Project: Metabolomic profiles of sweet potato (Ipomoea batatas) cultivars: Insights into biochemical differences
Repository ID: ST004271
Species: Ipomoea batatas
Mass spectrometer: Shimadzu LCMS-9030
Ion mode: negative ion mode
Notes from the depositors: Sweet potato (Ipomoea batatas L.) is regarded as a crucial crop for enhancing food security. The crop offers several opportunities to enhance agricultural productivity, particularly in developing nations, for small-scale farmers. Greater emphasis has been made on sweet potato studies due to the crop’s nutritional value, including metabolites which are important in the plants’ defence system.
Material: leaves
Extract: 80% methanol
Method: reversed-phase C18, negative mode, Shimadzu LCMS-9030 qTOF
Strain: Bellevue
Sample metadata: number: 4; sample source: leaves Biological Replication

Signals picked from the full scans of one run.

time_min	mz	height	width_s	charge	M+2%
0.52	558.9096	1.6e3	2	-	-
0.52	702.8857	1.6e3	2	1	43
0.52	627.8885	1.6e3	2	-	-
0.52	655.8844	1.2e3	1	-	-
0.52	559.9124	1.2e3	2	-	-
0.52	786.8693	1.0e3	1	-	-
0.52	729.8816	9.0e2	1	-	-
0.52	745.8761	9.0e2	1	-	-
0.52	844.8617	9.0e2	1	2	-
0.52	561.9109	8.9e2	1	-	-
0.52	673.8913	8.5e2	1	-	-
0.53	586.9064	3.1e3	2	-	-
0.53	588.9047	3.0e3	2	1	41
0.53	874.8562	1.9e3	1	1	-
0.53	873.8555	1.6e3	1	-	-
0.53	902.8526	1.5e3	1	1	70
0.53	560.9097	1.5e3	2	-	-
0.53	158.9467	1.4e3	3	-	-
0.53	788.8717	1.3e3	1	1	54
0.53	989.8376	1.1e3	1	-	-
0.53	901.8528	1.1e3	1	-	-
0.53	614.9012	1.0e3	2	-	-
0.53	646.8944	1.0e3	1	1	-
0.53	733.8834	8.9e2	1	-	-
0.53	759.8759	1.8e3	1	-	-
0.53	846.8575	1.4e3	1	-	-
0.53	787.8714	1.3e3	1	-	-
0.53	731.8812	1.2e3	2	-	-
0.53	932.8454	1.2e3	1	-	-
0.53	616.8992	9.7e2	2	-	-
0.53	404.9162	8.8e2	3	-	-
0.53	626.8847	2.1e3	2	-	-
0.53	402.9181	1.6e3	3	-	-
0.54	558.8847	3.4e3	1	-	-
0.54	560.8869	1.7e3	1	-	-
0.54	511.8836	1.3e3	1	-	-
0.54	710.8404	9.8e2	1	-	-
0.54	275.0543	8.7e2	3	-	-
0.54	276.9560	2.5e3	3	-	-
0.54	443.9074	2.5e3	1	-	-
0.54	510.8815	2.2e3	1	-	-
0.54	397.9023	1.3e3	1	-	-
0.54	398.8992	1.2e3	1	-	-
0.54	641.8496	1.1e3	1	-	-
0.54	364.9017	1.0e3	1	-	-
0.54	392.8967	9.0e2	1	-	-
0.54	288.9368	8.6e2	4	-	-
0.54	303.9120	8.5e2	3	-	-
0.54	396.9009	2.8e3	1	-	-
0.54	642.8480	2.6e3	1	-	-
0.54	470.9016	1.9e3	2	-	-
0.54	512.8795	1.4e3	1	-	-
0.54	754.8238	1.3e3	1	-	-
0.54	668.8431	1.3e3	1	1	-
0.54	590.8377	1.2e3	1	-	-
0.54	471.9025	1.1e3	1	-	-
0.54	674.8002	1.1e3	1	-	-
0.54	200.9741	9.9e2	2	-	-
0.55	528.8662	2.2e3	1	-	-
0.55	278.9158	2.1e3	1	-	-
0.55	526.8663	2.1e3	1	-	-
0.55	724.7960	2.0e3	1	-	-
0.55	476.8584	1.9e3	1	-	-
0.55	478.8565	1.4e3	1	-	-
0.55	558.8610	1.1e3	1	-	-
0.55	280.9130	1.0e3	1	-	-
0.55	477.8595	1.0e3	1	-	-
0.55	676.7985	9.8e2	1	-	-
0.55	228.9687	8.8e2	3	-	-
0.55	356.9210	2.7e3	2	1	52
0.55	638.8240	2.4e3	1	1	-
0.55	560.8197	2.0e3	1	1	65
0.55	722.7849	1.8e3	1	-	-
0.55	362.8775	1.8e3	1	-	-
0.55	726.8074	1.6e3	1	-	-
0.55	644.7807	1.4e3	1	1	78
0.55	115.9894	9.2e2	4	-	-
0.55	444.8826	1.6e3	1	-	-
0.55	289.9485	1.1e3	3	-	-
0.55	468.9922	8.8e2	1	-	-
0.55	130.9830	8.7e2	4	-	-
0.55	364.8739	8.7e2	1	-	-
0.55	532.7995	8.3e2	1	-	-
0.56	610.8054	2.8e3	1	-	-
0.56	608.8054	2.4e3	1	1	-
0.56	446.8394	1.8e3	2	1	69
0.56	248.8970	1.7e3	1	-	-
0.56	614.7617	1.3e3	1	-	-
0.56	616.7606	1.1e3	1	-	-
0.56	530.8005	1.0e3	1	-	-
0.56	382.1364	1.0e3	2	-	-
0.56	692.7678	9.1e2	1	-	-
0.56	430.8533	1.5e3	1	1	75
0.56	416.8208	1.4e3	2	-	-
0.56	148.9493	1.3e3	2	-	-
0.56	332.8591	1.2e3	2	-	-
0.56	514.8146	1.1e3	1	-	-
0.56	494.8232	1.0e3	1	-	-
0.56	578.7864	8.2e2	1	-	-
0.56	400.8335	2.3e3	2	-	-
0.56	128.9593	2.3e3	2	-	-
0.56	232.9111	1.2e3	2	-	-
0.56	682.7395	1.0e3	1	-	-
0.56	500.7813	9.3e2	1	-	-
0.56	600.7766	8.5e2	1	-	-
0.56	302.8390	8.3e2	1	-	-
0.57	402.8324	1.7e3	1	-	-
0.57	316.8724	1.5e3	1	-	-
0.57	296.8819	1.4e3	1	-	-
0.57	318.8700	1.1e3	1	-	-
0.57	484.7956	8.9e2	1	-	-
0.57	380.8430	8.5e2	2	-	-
0.57	286.8539	8.2e2	1	-	-
0.57	427.8538	1.5e3	2	-	-
0.57	343.8913	1.2e3	1	-	-
0.57	259.9303	8.6e2	2	-	-
0.58	401.0167	1.8e3	2	-	-
0.58	175.9685	9.9e2	3	-	-
0.58	118.9300	8.6e2	2	-	-
0.58	415.1462	3.4e3	3	1	-
0.58	225.0614	3.4e3	5	-	-
0.58	545.1135	1.7e3	2	-	-
0.58	145.9495	1.4e3	2	-	-
0.58	535.0844	1.3e3	2	-	-
0.58	417.8238	9.7e2	1	-	-
0.59	545.0091	1.0e3	1	-	-
0.59	390.9890	9.2e2	4	-	-
0.59	461.0472	3.0e3	2	1	52
0.59	253.0926	2.0e3	2	-	-
0.59	162.9397	1.9e3	3	-	-
0.59	488.0666	1.1e3	2	-	-
0.59	275.0176	9.6e2	2	-	-
0.59	299.0984	2.6e3	2	-	-
0.60	446.1526	1.8e3	1	-	-
0.60	453.0161	1.4e3	4	-	-
0.60	217.0297	2.5e3	3	-	-
0.60	242.0515	2.1e3	5	-	-
0.60	276.0328	1.2e3	1	-	-
0.60	607.2105	2.9e3	3	1	-
0.60	447.1370	1.9e3	1	-	-
0.60	161.0455	1.9e3	4	-	-
0.60	451.0183	1.9e3	4	-	-
0.60	477.1461	1.1e3	1	-	-
0.60	401.1309	1.1e3	1	-	-
0.60	316.0887	9.8e2	3	-	-
0.60	264.9885	9.7e2	3	-	-
0.61	289.0697	1.9e3	3	-	-
0.61	195.0505	1.5e3	4	-	-
0.61	165.0402	2.1e3	5	-	-
0.61	478.0377	1.6e3	4	-	-
0.61	480.0359	8.8e2	4	-	-
0.62	363.0341	2.5e3	3	-	-
0.62	507.1569	1.2e3	3	-	-
0.62	549.1681	1.0e3	3	-	-
0.62	259.0225	9.7e2	7	-	-
0.62	475.1314	2.4e3	3	1	-
0.62	146.0454	1.5e3	5	-	-
0.63	193.0613	1.7e3	3	-	-
0.63	239.0773	1.7e3	8	-	-
0.63	430.8787	1.0e3	2	-	-
0.63	233.9656	9.5e2	3	-	-
0.63	329.9274	1.9e3	6	-	-
0.63	421.0396	2.3e3	3	1	-
0.64	226.9963	1.3e3	7	-	-
0.64	391.1061	1.9e3	2	-	-
0.64	254.0519	1.8e3	4	-	-
0.65	601.1760	1.1e3	4	-	-
0.65	291.9712	9.7e2	7	-	-
0.65	267.0721	9.6e2	6	-	-
0.65	304.9912	9.0e2	7	-	-
0.65	453.1093	2.8e3	3	-	-
0.65	571.0933	2.2e3	6	1	-
0.65	241.0119	9.1e2	6	-	-
0.65	333.0621	3.0e3	4	-	-
0.65	400.9536	1.5e3	8	-	-
0.65	254.0155	1.2e3	6	-	-
0.65	245.0430	1.0e3	7	-	-
0.65	470.9592	9.6e2	8	-	-
0.65	384.9689	9.0e2	14	-	-
0.66	496.9157	2.3e3	8	-	-
0.66	584.9947	1.1e3	6	-	-
0.66	273.0383	8.5e2	9	-	-
0.66	319.0538	1.0e3	19	-	-
0.66	672.0437	9.1e2	4	-	-
0.67	644.9894	1.2e3	6	-	-
0.67	391.0694	9.6e2	8	-	-
0.67	129.0189	2.5e3	11	-	-
0.67	275.0215	1.8e3	4	-	-
0.67	918.9257	1.1e3	6	-	-
0.67	193.0244	3.3e3	9	-	-
0.67	548.0424	1.0e3	7	-	-
0.67	707.0185	1.0e3	5	-	-
0.68	549.0411	8.5e2	2	-	-
0.68	364.8993	2.5e3	8	-	-
0.68	726.8988	1.1e3	7	-	-
0.68	459.9623	1.8e3	8	-	-
0.69	547.0384	3.1e3	9	-	-
0.69	460.9588	2.1e3	7	-	-
0.69	112.0116	1.6e3	9	-	-
0.69	415.0056	1.2e3	8	-	-
0.69	666.9610	9.0e2	5	-	-
0.69	374.9974	8.4e2	11	-	-
0.69	452.9759	1.6e3	4	-	-
0.69	145.0139	1.1e3	7	-	-
0.69	550.9305	8.9e2	6	-	-
0.70	692.8535	1.2e3	6	-	-
0.70	629.0054	1.1e3	8	-	-
0.70	433.0033	2.9e3	9	-	-
0.70	594.8837	2.8e3	6	-	-
0.70	688.9429	2.7e3	7	-	-
0.70	824.8672	1.5e3	6	-	-
0.70	462.8695	1.4e3	7	-	-
0.71	710.9157	9.9e2	2	-	-
0.71	730.8082	8.7e2	5	-	-
0.71	682.9580	1.3e3	5	-	-
0.71	690.9417	1.1e3	7	-	-
0.71	407.0157	1.2e3	8	-	-
0.71	689.9458	8.3e2	6	-	-
0.72	650.9869	3.2e3	7	1	36
0.72	446.8839	1.1e3	5	-	-
0.72	596.8812	9.5e2	7	-	-
0.72	609.8390	9.3e2	6	-	-
0.72	310.9582	9.3e2	2	-	-
0.72	808.8829	1.2e3	6	-	-
0.72	578.8998	1.8e3	8	-	-
0.72	542.9430	1.3e3	7	-	-
0.72	580.8973	9.1e2	6	-	-
0.73	770.9277	9.2e2	6	-	-
0.73	597.0442	1.1e3	7	-	-
0.73	591.0469	8.2e2	7	-	-
0.73	130.9982	8.1e2	10	-	-
0.73	672.9586	2.2e3	7	-	-
0.73	786.9123	1.2e3	7	-	-
0.73	318.9712	8.9e2	12	-	-
0.73	674.9560	8.9e2	4	-	-
0.73	328.9413	8.4e2	5	-	-
0.73	684.9564	8.3e2	8	-	-
0.74	502.9854	2.5e3	6	-	-
0.74	635.0023	1.5e3	6	-	-
0.74	541.9447	8.1e2	8	-	-
0.74	191.3357	8.6e2	1	-	-
0.74	534.9455	8.5e2	8	-	-
0.74	288.9873	1.6e3	9	-	-
0.75	417.0180	1.4e3	11	-	-
0.75	473.9149	2.2e3	8	-	-
0.75	454.9741	1.1e3	10	-	-
0.76	191.1178	3.0e3	1	-	-
0.76	348.9197	1.1e3	11	-	-
0.76	436.9635	9.4e2	9	-	-
0.77	480.9325	8.5e2	11	-	-
0.77	453.1017	9.4e2	1	-	-
0.77	446.8897	8.7e2	2	-	-
0.77	440.0807	1.6e3	13	-	-
0.78	205.0352	1.5e3	16	-	-
0.78	586.0485	8.4e2	13	-	-
0.78	371.8827	1.0e3	16	-	-
0.78	531.0555	8.2e2	11	-	-
0.79	310.9656	1.4e3	11	-	-
0.79	441.0775	1.3e3	8	-	-
0.80	147.0296	1.3e3	9	-	-
0.80	459.1354	8.9e2	7	-	-
0.81	505.1421	1.2e3	9	-	-
0.81	360.0717	8.1e2	6	-	-
0.81	513.1148	2.2e3	13	-	-
0.81	388.1183	1.7e3	14	-	-
0.81	347.0204	1.1e3	6	-	-
0.82	453.1089	1.3e3	3	-	-
0.82	565.0493	1.1e3	13	-	-
0.82	337.0446	1.1e3	7	-	-
0.83	333.9269	8.4e2	17	-	-
0.85	359.0625	8.9e2	8	-	-
0.85	462.1551	8.2e2	14	-	-
0.86	415.1460	1.3e3	10	-	-
0.87	483.1155	8.7e2	6	-	-
0.88	405.0657	8.5e2	10	-	-
0.88	310.9695	1.0e3	5	-	-
0.89	342.1128	8.4e2	10	-	-
0.89	484.0163	9.6e2	12	-	-
0.91	309.1187	1.7e3	11	-	-
0.92	347.0987	3.3e3	7	-	-
0.92	355.1248	1.2e3	7	-	-
0.92	301.0927	1.6e3	7	-	-
0.93	411.0247	1.0e3	12	-	-
0.93	501.1471	9.3e2	10	-	-
0.94	372.1019	1.1e3	8	-	-
0.95	403.0368	1.0e3	12	-	-
0.96	159.0296	2.2e3	7	-	-
0.97	332.0710	1.3e3	4	-	-
0.99	455.1011	8.2e2	5	-	-
0.99	378.0688	8.3e2	6	-	-
1.00	341.0433	8.5e2	10	-	-
1.00	463.1070	8.1e2	2	-	-
1.02	153.0190	2.2e3	9	-	-
1.03	345.0833	1.9e3	11	-	-
1.03	497.1310	9.5e2	7	-	-
1.03	368.0637	1.1e3	8	-	-
1.04	429.0890	9.5e2	9	-	-
1.04	362.0732	8.4e2	4	-	-
1.05	299.0774	2.4e3	11	-	-
1.07	137.0239	1.1e3	9	-	-
1.07	463.1093	8.3e2	6	-	-
1.08	311.0776	1.4e3	7	-	-
1.08	335.0540	1.1e3	11	-	-
1.11	359.0989	2.3e3	15	-	-
1.12	164.0716	1.1e3	5	-	-
1.14	467.1203	1.5e3	25	-	-
1.16	463.1101	1.1e3	6	-	-
1.17	385.0238	1.9e3	19	-	-
1.18	273.0022	1.2e3	12	-	-
1.21	417.1997	1.1e3	11	-	-
1.21	261.0076	9.2e2	4	-	-
1.22	341.0878	2.8e3	15	1	-
1.24	311.1350	2.4e3	10	-	-
1.25	503.1416	3.0e3	11	-	-
1.26	504.1449	1.1e3	5	-	-
1.26	391.0655	1.0e3	8	-	-
1.27	153.0190	1.7e3	7	-	-
1.27	323.1350	8.1e2	13	-	-
1.27	374.0733	1.1e3	16	-	-
1.28	302.0601	1.2e3	12	-	-
1.30	420.1452	1.0e3	7	-	-
1.30	347.0546	1.0e3	13	-	-
1.32	498.1625	9.1e2	15	-	-
1.36	509.0919	8.5e2	5	-	-
1.36	353.1798	8.3e2	1	-	-
1.38	218.1034	2.7e3	9	-	-
1.39	178.9969	1.1e3	1	-	-
1.39	514.1209	1.0e3	12	-	-
1.39	433.0996	2.4e3	11	-	-
1.42	178.9946	9.3e2	4	-	-
1.43	329.0880	2.4e3	15	-	-
1.43	315.1087	9.5e2	10	-	-
1.43	279.1083	9.9e2	5	-	-
1.44	351.0743	9.4e2	6	-	-
1.45	739.1869	8.5e2	12	-	-
1.46	353.3001	9.3e2	4	-	-
1.46	354.3440	9.2e2	4	-	-
1.47	431.1202	1.2e3	13	-	-
1.47	452.0605	8.6e2	11	-	-
1.47	370.0866	2.3e3	17	-	-
1.47	723.1793	1.2e3	12	-	-
1.48	730.1697	1.9e3	9	-	-
1.48	391.0443	1.9e3	17	-	-
1.48	443.0578	1.4e3	17	-	-
1.48	351.0731	1.0e3	8	-	-
1.49	203.0825	1.0e3	9	-	-
1.49	453.0127	1.5e3	14	-	-
1.49	495.9952	1.4e3	14	-	-
1.50	745.1497	1.5e3	6	-	-
1.50	421.0704	1.7e3	17	-	-
1.50	465.0663	1.4e3	16	-	-
1.50	376.0736	3.1e3	17	-	-
1.50	473.0399	1.9e3	15	-	-
1.51	353.3820	1.1e3	1	-	-
1.51	353.6343	9.0e2	1	-	-
1.52	453.1309	1.1e3	8	-	-
1.52	709.1902	9.1e2	6	-	-
1.53	437.0409	1.3e3	15	-	-
1.53	179.0348	1.1e3	11	-	-
1.53	751.1475	9.1e2	7	-	-
1.54	452.0054	9.5e2	14	-	-
1.55	411.0467	1.4e3	15	-	-
1.57	377.0806	9.6e2	4	-	-
1.57	691.1536	8.1e2	3	-	-
1.57	437.1095	2.0e3	7	-	-
1.58	353.2002	2.0e3	16	-	-
1.58	366.0218	8.3e2	4	-	-
1.59	865.2011	1.2e3	10	-	-
1.59	386.9968	1.0e3	1	-	-
1.60	515.1379	1.1e3	8	-	-
1.60	541.1209	8.6e2	7	-	-
1.63	375.0308	1.6e3	11	-	-
1.65	369.0312	1.1e3	25	-	-
1.66	400.0526	8.5e2	11	-	-
1.66	383.0614	2.4e3	10	-	-
1.66	379.0751	1.4e3	8	-	-
1.70	337.0570	1.0e3	12	-	-
1.70	447.1150	2.8e3	11	-	-
1.70	299.0773	1.7e3	7	-	-
1.70	353.0470	1.6e3	10	-	-
1.70	285.0617	1.6e3	12	-	-
1.70	153.0190	1.0e3	8	-	-
1.71	351.0491	3.3e3	12	1	-
1.71	601.1417	9.2e2	7	-	-
1.71	631.1526	1.4e3	8	-	-
1.73	343.0970	9.8e2	12	-	-
1.76	219.0511	1.7e3	9	-	-
1.78	287.0564	9.5e2	7	-	-
1.78	627.1578	2.7e3	8	1	-
1.79	467.1202	1.9e3	23	-	-
1.79	507.1365	1.6e3	17	-	-
1.79	430.0588	9.6e2	9	-	-
1.80	519.1122	2.1e3	17	-	-
1.82	409.0779	2.0e3	12	-	-
1.82	137.0240	1.3e3	10	-	-
1.83	238.0721	8.4e2	8	-	-
1.84	559.1018	8.8e2	13	-	-
1.84	462.1341	3.3e3	16	1	-
1.84	498.1114	1.3e3	8	-	-
1.84	533.1313	9.3e2	16	-	-
